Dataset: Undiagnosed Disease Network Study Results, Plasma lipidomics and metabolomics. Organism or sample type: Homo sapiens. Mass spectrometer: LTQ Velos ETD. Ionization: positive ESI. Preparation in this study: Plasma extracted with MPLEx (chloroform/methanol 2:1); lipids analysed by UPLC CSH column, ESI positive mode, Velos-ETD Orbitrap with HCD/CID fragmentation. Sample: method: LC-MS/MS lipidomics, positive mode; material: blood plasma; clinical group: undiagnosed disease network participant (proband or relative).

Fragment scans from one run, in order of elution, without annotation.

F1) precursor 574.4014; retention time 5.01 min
strong (>30%): 541.8521 489.6695 419.3636 375.1774 301.0917 91.8625

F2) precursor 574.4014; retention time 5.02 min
strong (>30%): 574.4034 557.1179 556.0081 514.2318 511.0681 487.2288 387.0197
medium (5-30%): 540.6015 539.3370 538.2216 516.1359 489.3329 456.0675 330.1358

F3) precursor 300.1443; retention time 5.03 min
strong (>30%): 283.0585 282.0718 90.0069
medium (5-30%): 284.0979 270.1534 267.9751 264.1080 254.1873 250.1284 244.1275 165.0426 159.0973 118.9894 100.1237

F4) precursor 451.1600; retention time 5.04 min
strong (>30%): 451.1644 433.1545 395.1018 387.1937 377.0918 331.1307
medium (5-30%): 369.1831 339.0399 321.0293 231.0784 175.0156 165.0314
weak (<5%): 313.1205

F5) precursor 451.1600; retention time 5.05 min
strong (>30%): 433.0530 394.9990 387.0836
medium (5-30%): 394.0822
weak (<5%): 331.0364

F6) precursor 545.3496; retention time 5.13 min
strong (>30%): 527.3993 489.2274 450.1860 322.2861 299.0520
medium (5-30%): 528.3947 526.1918 516.0959 513.7088 449.2752 415.3389 362.9561 246.8434 151.1829

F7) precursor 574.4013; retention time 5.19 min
strong (>30%): 574.3928 565.3333 557.3804 556.5783 555.4225 487.3864
medium (5-30%): 562.9421 558.2542 542.2773 539.2369 489.2454 488.2541 398.6846 267.0148

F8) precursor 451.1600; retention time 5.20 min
strong (>30%): 451.1644 433.1543 395.1018 387.1935 377.0916 331.1305
medium (5-30%): 369.1826 339.0395 321.0289 231.0782 175.0155 165.0313
weak (<5%): 313.1203

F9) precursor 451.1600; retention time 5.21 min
strong (>30%): 433.1055 395.0583 387.1043

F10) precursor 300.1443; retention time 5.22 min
strong (>30%): 283.1185 282.1934
medium (5-30%): 284.8580 283.9980 277.9267 269.3098 264.2147 254.2082 239.7729 186.1419 182.0628 168.0053 164.9513
weak (<5%): 95.1030

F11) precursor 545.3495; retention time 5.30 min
strong (>30%): 536.2440 527.3312
medium (5-30%): 536.9030 510.4530 489.0501 485.2042 454.2522 440.8301 385.2053 344.1517 316.3390 307.1702 261.3143 245.1878

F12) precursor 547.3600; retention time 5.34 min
strong (>30%): 530.3150 529.4971 487.1635 448.9650
medium (5-30%): 538.1059 528.6384 515.2966 511.2223 491.2408 489.2370 488.2474 485.0662 459.1491 387.1990

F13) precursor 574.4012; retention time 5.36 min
strong (>30%): 565.4666 557.2473 556.4727 487.1185
medium (5-30%): 539.3017 530.8510 527.3801 510.9402 507.5845 488.3103 442.7210 431.2871 357.3685 349.1870

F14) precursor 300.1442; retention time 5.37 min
strong (>30%): 283.1427 272.2348
medium (5-30%): 241.2397 239.9811 225.1367 207.9652 197.0559 194.0658 181.1486 151.1061 139.9599 125.0441 110.0134 106.1057

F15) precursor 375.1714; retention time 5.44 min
strong (>30%): 375.1723 319.1093 263.0469

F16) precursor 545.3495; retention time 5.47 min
strong (>30%): 527.3666
medium (5-30%): 528.2612 518.0165 489.1339 485.1828 477.1182 460.8421 447.4413 430.9543 415.3530 402.0904 337.1911 299.1580 184.1011

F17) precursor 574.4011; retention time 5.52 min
strong (>30%): 557.3568 556.2781 554.8713 536.6476 514.1077 487.5244 471.1481 431.0791 385.2563 375.2090 367.3768 299.8642
medium (5-30%): 461.3961 438.3014

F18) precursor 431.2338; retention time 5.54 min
strong (>30%): 375.1721 319.1092
medium (5-30%): 263.0467

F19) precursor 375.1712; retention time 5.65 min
strong (>30%): 375.1725 319.1095 263.0470

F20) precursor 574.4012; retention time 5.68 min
strong (>30%): 557.3998 556.4247 488.2579 487.2934
medium (5-30%): 565.8912 555.6101 516.1169 511.4144 489.2819 481.5003 462.3336 461.1902 431.2085 385.3655

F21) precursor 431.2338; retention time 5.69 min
strong (>30%): 375.1721 319.1092
medium (5-30%): 263.0467

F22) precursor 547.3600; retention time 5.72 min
strong (>30%): 530.2086 529.4410 487.1366
medium (5-30%): 538.2557 528.7578 512.2181 511.2739 503.2650 489.2667 488.2180 448.9344 427.0782 417.2635
weak (<5%): 411.2201

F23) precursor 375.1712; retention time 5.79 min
strong (>30%): 375.1723 319.1093 263.0469

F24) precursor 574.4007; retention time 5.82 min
strong (>30%): 557.3786 556.6124 555.9410 531.1751 516.4009 488.3755 487.3293 452.4727 431.2722
medium (5-30%): 523.7234 472.2861 425.2081 235.0656 185.1491

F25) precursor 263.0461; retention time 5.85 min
strong (>30%): 245.1267
medium (5-30%): 263.0456 235.1599 231.0123 217.1573 203.1467 193.0993 175.1345 164.9415 163.1102 148.8191 137.0466 123.0911 120.9578

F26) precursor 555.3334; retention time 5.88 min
strong (>30%): 546.8040 538.4742 537.3536
medium (5-30%): 536.4491 513.6644 495.2038 487.3339 467.2003 457.3011 436.3792 425.1923 423.2457 414.9876 313.2413

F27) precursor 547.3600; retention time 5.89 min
strong (>30%): 538.3617 530.3715 529.3373 487.1536
medium (5-30%): 528.4886 512.3967 511.3731 489.1806 488.2843 459.4434 449.0092 418.2650 411.0925 284.8456

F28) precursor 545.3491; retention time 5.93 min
strong (>30%): 527.3559
medium (5-30%): 528.1816 526.3780 525.3157 481.2014 457.1961 447.2181 417.3935 409.4041 372.2413 258.1143 185.1483 184.0443
weak (<5%): 487.0747

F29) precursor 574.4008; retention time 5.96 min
strong (>30%): 488.4180 487.3008
medium (5-30%): 557.6309 556.4709 555.7899 541.4006 431.2470 375.2108 309.3453

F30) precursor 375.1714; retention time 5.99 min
strong (>30%): 375.1726 319.1096 263.0471

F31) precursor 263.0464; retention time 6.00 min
strong (>30%): 245.2840
medium (5-30%): 204.9807 203.0376 189.1759 184.1717 179.0558 163.1111 161.1344 121.0987 81.1112

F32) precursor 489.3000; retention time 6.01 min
strong (>30%): 472.2915 433.2155 432.2838
medium (5-30%): 377.1407 376.1521
weak (<5%): 431.5002

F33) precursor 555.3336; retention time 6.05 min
strong (>30%): 546.8804 538.3575 537.2747
medium (5-30%): 502.4513 479.5521 473.1322 441.3539 419.2497 388.3920 359.3447 313.2939 255.2641 209.1854 123.1230

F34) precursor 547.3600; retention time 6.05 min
strong (>30%): 530.2811 529.3167 487.1670
medium (5-30%): 538.5663 511.2738 504.2606 488.2529 432.1166

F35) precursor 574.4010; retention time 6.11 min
strong (>30%): 565.2645 556.3300 542.6573 538.8452 511.3442 502.6056 487.3478 481.3088 458.2155 445.1526 393.3102 285.1283 284.1642 163.0255

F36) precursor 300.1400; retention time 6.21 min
strong (>30%): 283.1177 282.0940 264.2593 254.2383 168.1350
medium (5-30%): 240.2067 239.2207 226.2382 212.1462 191.0271 186.1988 184.0988 161.1686 155.1677

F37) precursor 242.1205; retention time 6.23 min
strong (>30%): 225.0969 224.1169 199.9388 182.8891 182.0690
medium (5-30%): 213.9975 210.1761 205.2335 200.9891 185.9988 185.2257 168.0650 142.0448 106.0460

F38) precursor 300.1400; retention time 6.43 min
strong (>30%): 283.1780 282.1741 258.0786
medium (5-30%): 284.1133 272.2568 268.1627 250.1880 246.2748 240.0239 239.2925 224.9139 222.2027 168.0226 123.1090

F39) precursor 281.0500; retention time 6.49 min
strong (>30%): 263.2460 207.1696
medium (5-30%): 267.0292 249.2528 245.1913 239.2457 222.1064 221.1148 206.0024 205.0905 169.0598 151.0268 148.9910 124.9802

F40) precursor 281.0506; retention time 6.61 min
strong (>30%): 263.1851 207.1104 206.1062
medium (5-30%): 267.0966 264.9835 253.1822 235.0913 205.2392 195.1208 153.1183 151.1517 150.1551 137.0447 115.0753

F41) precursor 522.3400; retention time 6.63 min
strong (>30%): 185.0770 184.0733
medium (5-30%): 186.0777

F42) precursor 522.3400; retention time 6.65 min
strong (>30%): 504.2986 185.0201 184.0037
medium (5-30%): 503.3273 186.0324

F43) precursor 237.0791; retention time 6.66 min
strong (>30%): 218.9754 103.9689
medium (5-30%): 209.0027 200.9574 195.0719 191.0011 179.1358 177.0141 172.0857 167.0093 159.0082 139.0157 135.1082 105.0229

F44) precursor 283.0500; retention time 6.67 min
strong (>30%): 265.2029 133.0097
medium (5-30%): 269.0981 264.2939 260.7202 237.1696 227.1456 223.0756 195.1309 177.0083 155.1146 123.1353 97.0199 89.1056

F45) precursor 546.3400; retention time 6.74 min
strong (>30%): 546.3463 185.0770 184.0733 104.1068
medium (5-30%): 528.3348 485.2036 186.0777 105.1102

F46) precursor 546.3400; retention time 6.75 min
strong (>30%): 529.2924 528.2776 527.2797
medium (5-30%): 185.0010 183.9920
weak (<5%): 185.9916

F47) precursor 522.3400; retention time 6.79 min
strong (>30%): 185.0770 184.0733 104.1068
medium (5-30%): 522.3461 504.3352 186.0777 105.1102

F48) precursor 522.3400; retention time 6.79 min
strong (>30%): 504.3537 503.3946
medium (5-30%): 186.0407 185.0694 184.0559
weak (<5%): 502.3495

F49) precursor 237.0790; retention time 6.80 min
strong (>30%): 219.0599 104.0195
medium (5-30%): 219.9790 209.1829 204.9832 201.0044 191.1180 179.0677 177.0723 175.0308 173.1103 139.0871 135.0444 105.0320

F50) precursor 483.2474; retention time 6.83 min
strong (>30%): 483.2480 184.0733
medium (5-30%): 464.3134 337.2741 185.0771 146.9818 104.1068
weak (<5%): 439.2217

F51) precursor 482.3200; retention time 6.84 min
strong (>30%): 464.2974
medium (5-30%): 184.0269 104.0705

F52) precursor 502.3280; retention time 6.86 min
strong (>30%): 484.2935 443.2642
medium (5-30%): 361.3072
weak (<5%): 485.3504

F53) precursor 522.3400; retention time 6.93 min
strong (>30%): 522.3458 185.0769 184.0733 104.1068
medium (5-30%): 504.3343 186.0777 105.1101

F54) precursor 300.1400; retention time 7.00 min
strong (>30%): 283.1459 282.1899 254.0139 240.1586 226.0542
medium (5-30%): 265.2110 252.2806 187.1260 182.8413 167.9037 115.1473 111.1463 110.0764 109.0516

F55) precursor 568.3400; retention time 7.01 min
strong (>30%): 568.3377 509.2641 146.9819
medium (5-30%): 385.2716 363.2899 184.0735 104.1069

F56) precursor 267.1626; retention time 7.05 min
strong (>30%): 249.1246
medium (5-30%): 239.2457 231.2560 225.1729 211.0305 209.1576 203.1194 179.0020 177.1812 176.1815 169.0554 165.1864 129.0601 122.9818

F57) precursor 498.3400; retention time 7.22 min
strong (>30%): 185.0768 184.0733
medium (5-30%): 498.3439 186.0777
weak (<5%): 104.1069

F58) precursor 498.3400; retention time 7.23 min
strong (>30%): 480.2547 184.9829 183.9892
medium (5-30%): 479.2923 478.3266 185.9905

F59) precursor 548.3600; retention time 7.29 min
strong (>30%): 185.0770 184.0733 104.1068
medium (5-30%): 548.3609 530.3521 186.0777 105.1101

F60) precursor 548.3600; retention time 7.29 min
strong (>30%): 530.3277
medium (5-30%): 529.3616 185.0070 184.0218
weak (<5%): 186.0960

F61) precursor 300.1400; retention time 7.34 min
strong (>30%): 284.0226 283.1904 282.1932 254.1945 240.0307
medium (5-30%): 264.8437 258.1873 245.1304 240.9310 239.2451 208.1769 168.0103 131.9790 84.1097

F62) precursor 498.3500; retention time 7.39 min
strong (>30%): 498.3459 186.0778 185.0770 184.0734
medium (5-30%): 480.3351 105.1101 104.1069

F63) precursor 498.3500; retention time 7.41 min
strong (>30%): 480.3201 184.0133
medium (5-30%): 186.0169 185.0522
weak (<5%): 479.3932 478.3792

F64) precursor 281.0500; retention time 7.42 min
strong (>30%): 263.1909 207.0663
medium (5-30%): 272.0244 262.2523 245.2038 240.0650 223.0981 221.2424 206.1903 205.1193 169.0690 151.0611 149.0297 123.0724

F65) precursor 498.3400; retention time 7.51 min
strong (>30%): 498.3456 185.0770 184.0733 104.1068
medium (5-30%): 480.3347 186.0777 105.1102

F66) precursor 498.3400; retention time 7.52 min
strong (>30%): 480.3106 479.3098
medium (5-30%): 186.0342 185.0396 184.0268 104.0370
weak (<5%): 478.3314

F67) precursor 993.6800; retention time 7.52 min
strong (>30%): 498.3456 497.3435 496.3405 184.0734 104.1069
medium (5-30%): 480.3354 479.3326 478.3300 186.0778 185.0770 105.1102

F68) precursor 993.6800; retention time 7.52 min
strong (>30%): 498.3198 497.3464 496.3562
medium (5-30%): 601.4201 600.4301 599.4257 511.3357 510.3489 480.3330 479.3245 478.3271
weak (<5%): 512.3382

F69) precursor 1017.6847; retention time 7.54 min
strong (>30%): 184.0733
medium (5-30%): 522.3560 496.3402 104.1069
weak (<5%): 478.3297

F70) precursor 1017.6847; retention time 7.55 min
strong (>30%): 625.3142 522.2612 496.2360
medium (5-30%): 679.2709 536.2640 521.6498 510.2679 504.2413 478.2355

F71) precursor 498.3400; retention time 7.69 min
strong (>30%): 498.3448 186.0777 185.0770 184.0733 104.1068
medium (5-30%): 480.3352 105.1101

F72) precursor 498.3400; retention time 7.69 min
strong (>30%): 480.2419
medium (5-30%): 479.2975 185.9649 184.9559 183.9754 104.0108
weak (<5%): 478.2842

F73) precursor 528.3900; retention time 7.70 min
strong (>30%): 184.0734 104.1068
medium (5-30%): 510.3782 465.5421 363.9532
weak (<5%): 495.1019 395.8788 320.0382 200.0281 112.9394

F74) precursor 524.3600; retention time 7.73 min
strong (>30%): 506.3262
medium (5-30%): 505.3485 186.0393 185.0618 184.0531
weak (<5%): 504.3474

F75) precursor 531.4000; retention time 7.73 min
strong (>30%): 531.4060 185.0770 184.0733 104.1068
medium (5-30%): 513.3954 186.0777 105.1101

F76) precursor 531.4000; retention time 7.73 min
strong (>30%): 513.3834 512.3854
medium (5-30%): 186.0321 185.0385 184.0423
weak (<5%): 511.3885

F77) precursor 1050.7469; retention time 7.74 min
strong (>30%): 529.3997 522.3563 184.0734 104.1069
medium (5-30%): 530.4025 523.3593 511.3893 504.3458

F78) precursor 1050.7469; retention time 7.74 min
strong (>30%): 529.3672 522.3257
medium (5-30%): 632.4927 625.3853 543.3923 536.3112 511.3712 504.3165
weak (<5%): 528.4594

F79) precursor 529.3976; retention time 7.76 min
strong (>30%): 512.3572
medium (5-30%): 511.3778 184.0346
weak (<5%): 185.0228

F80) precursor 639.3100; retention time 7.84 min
strong (>30%): 583.2485
medium (5-30%): 639.3123 582.2460 527.1862 526.1838 395.0912 394.0898
weak (<5%): 393.0867

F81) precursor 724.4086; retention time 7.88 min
strong (>30%): 668.2867 659.3019 638.3232 637.3878 370.1072
medium (5-30%): 696.3260 692.5054 665.3346 648.2575 621.2229 615.0798 482.3497 379.4428 336.1108

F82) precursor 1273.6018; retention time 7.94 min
strong (>30%): 581.2429
medium (5-30%): 637.3057 525.1776 393.0843
weak (<5%): 337.0250

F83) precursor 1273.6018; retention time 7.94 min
strong (>30%): 637.2054 581.1339
medium (5-30%): 525.0762

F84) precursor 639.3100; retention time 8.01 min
strong (>30%): 583.2487
medium (5-30%): 639.3120 582.2460 527.1863 526.1838 395.0915 394.0901
weak (<5%): 393.0865

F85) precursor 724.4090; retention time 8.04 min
strong (>30%): 707.5236 706.5656 705.4894 675.3902 659.3883 638.3604 637.4667 621.1140 472.4619
medium (5-30%): 668.5031 648.3030 594.2450 506.1631 184.1301

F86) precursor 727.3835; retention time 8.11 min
strong (>30%): 669.3320 613.2678 369.1827
medium (5-30%): 557.2072 525.1519 313.1210
weak (<5%): 586.1004 558.8844 529.3962 469.0976 429.9558

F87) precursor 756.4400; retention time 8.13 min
strong (>30%): 669.3315 613.2675
medium (5-30%): 756.4371 525.1597 369.1816
weak (<5%): 557.2019

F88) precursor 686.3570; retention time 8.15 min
strong (>30%): 468.1402 401.2072 386.2089 230.0948 184.0728
medium (5-30%): 613.2595 525.1512 429.7401 338.6595 255.2294 243.9766 218.0791 212.2138 210.1219

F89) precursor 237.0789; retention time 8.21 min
strong (>30%): 209.0811 201.2291 179.1192 171.1339 127.1234 104.0481
medium (5-30%): 187.8825 177.2187 161.1313 157.0081 137.0877 125.0167 104.8480
weak (<5%): 152.9972

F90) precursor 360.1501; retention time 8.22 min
strong (>30%): 342.9098 311.2431
medium (5-30%): 343.7017 327.2655 300.8772 295.1978 283.2137 262.2295 248.1698 240.1127 209.1596 132.0841 119.0049
weak (<5%): 315.2137

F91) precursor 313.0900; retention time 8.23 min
strong (>30%): 243.0346 242.0385 241.0381 227.0396 226.0435 225.0424 224.0278 223.0276 209.0289
medium (5-30%): 211.0085 210.0119 208.0329 207.0326 107.0523
